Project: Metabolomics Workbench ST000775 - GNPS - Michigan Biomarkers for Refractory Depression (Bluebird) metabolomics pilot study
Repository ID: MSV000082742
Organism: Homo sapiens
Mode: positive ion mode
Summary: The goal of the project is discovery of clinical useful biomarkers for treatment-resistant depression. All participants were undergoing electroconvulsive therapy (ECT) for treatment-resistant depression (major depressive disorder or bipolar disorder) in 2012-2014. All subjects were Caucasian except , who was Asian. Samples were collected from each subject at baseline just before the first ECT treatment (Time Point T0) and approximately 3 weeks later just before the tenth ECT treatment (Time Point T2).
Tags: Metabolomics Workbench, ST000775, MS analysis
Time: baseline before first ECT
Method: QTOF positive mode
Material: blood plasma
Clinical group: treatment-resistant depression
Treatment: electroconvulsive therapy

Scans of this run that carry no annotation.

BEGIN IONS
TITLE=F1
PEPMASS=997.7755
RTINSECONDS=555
59.0630 2
165.0897 1
427.3540 2
429.3720 63
430.3786 18
445.3658 25
488.4339 9
503.4272 2
504.4308 5
997.7839 100
END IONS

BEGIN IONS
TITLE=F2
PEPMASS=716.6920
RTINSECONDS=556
59.0633 32
359.2202 1
360.3533 3
459.3548 1
600.5209 1
640.6251 8
699.5851 1
714.3799 1
716.6905 100
END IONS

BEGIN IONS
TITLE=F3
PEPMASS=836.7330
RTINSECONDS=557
184.0734 2
491.4075 2
515.4134 1
517.4224 1
523.4711 9
535.4420 1
537.4518 14
549.4861 14
551.5018 2
563.4638 32
565.4819 14
577.5153 5
591.4969 11
597.4814 1
599.5244 1
777.5882 1
801.6883 1
819.7028 10
819.7621 1
836.7249 100
END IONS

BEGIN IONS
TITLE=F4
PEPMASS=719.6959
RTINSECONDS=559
59.0630 88
60.0665 19
60.0731 11
62.0638 33
184.0691 22
195.0372 8
281.2767 12
281.2933 6
360.3528 19
360.3723 10
361.3428 43
575.5158 9
604.5259 9
640.6115 45
640.6379 100
641.6074 18
641.6375 82
642.6295 27
642.6647 50
717.3109 15
END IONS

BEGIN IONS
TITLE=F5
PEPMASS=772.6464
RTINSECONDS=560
161.1326 7
473.3592 4
499.3760 33
501.3910 24
527.4058 5
549.4850 100
772.6393 71
END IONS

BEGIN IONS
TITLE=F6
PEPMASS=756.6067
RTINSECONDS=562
100.1153 2
184.0757 4
264.2684 1
337.2414 23
355.2503 4
360.3578 1
369.3653 1
397.2851 1
397.3024 1
415.3130 1
483.3734 1
551.5106 1
696.5834 33
697.5895 2
714.5889 1
721.5930 1
739.6404 1
756.6086 100
END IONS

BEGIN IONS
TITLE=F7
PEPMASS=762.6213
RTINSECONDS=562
184.0740 6
263.2365 3
463.3769 25
465.3907 67
467.4081 5
489.3928 27
491.4046 51
493.4237 3
517.4269 11
519.4391 11
545.4570 11
547.4678 16
573.4869 34
575.5024 26
578.5226 4
579.5222 8
601.5150 20
680.6159 100
702.5921 2
702.6204 2
745.6323 12
END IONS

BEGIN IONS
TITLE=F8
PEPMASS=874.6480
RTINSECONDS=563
184.0739 1
195.0360 6
217.0183 28
575.4712 1
575.5175 1
577.5123 1
601.5291 2
651.5457 1
680.6183 59
757.7376 1
814.5143 1
857.7331 3
874.6558 100
END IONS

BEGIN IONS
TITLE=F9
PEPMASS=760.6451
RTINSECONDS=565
161.1325 3
184.0738 88
185.0774 4
461.3634 8
487.3773 30
501.3937 10
537.4882 48
575.5045 8
577.5178 100
743.6082 3
758.1456 3
END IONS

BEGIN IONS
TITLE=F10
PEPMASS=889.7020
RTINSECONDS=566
59.0627 8
277.2165 4
278.2195 2
575.5033 13
576.5051 22
577.5196 8
578.5211 14
589.4828 34
590.4860 60
591.4981 24
592.5015 43
601.5187 15
602.5220 36
603.5386 3
604.5407 8
615.4974 23
616.5010 52
618.5131 6
804.6172 10
854.7386 5
872.7375 100
END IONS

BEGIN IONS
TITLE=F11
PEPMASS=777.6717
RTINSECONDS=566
59.0625 13
195.0387 1
521.3564 1
571.4697 1
573.4865 1
574.4824 2
583.3414 1
759.5603 1
759.6993 1
759.7260 1
760.6677 1
760.7222 1
775.2273 1
777.6695 100
END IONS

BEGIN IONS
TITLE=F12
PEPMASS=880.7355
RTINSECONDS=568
59.0630 1
100.1117 2
184.0721 1
217.0162 1
317.2099 1
578.5111 1
607.4844 2
685.5522 5
686.5483 39
686.6069 1
821.6299 2
863.6817 2
863.7212 1
869.7241 1
880.7325 100
END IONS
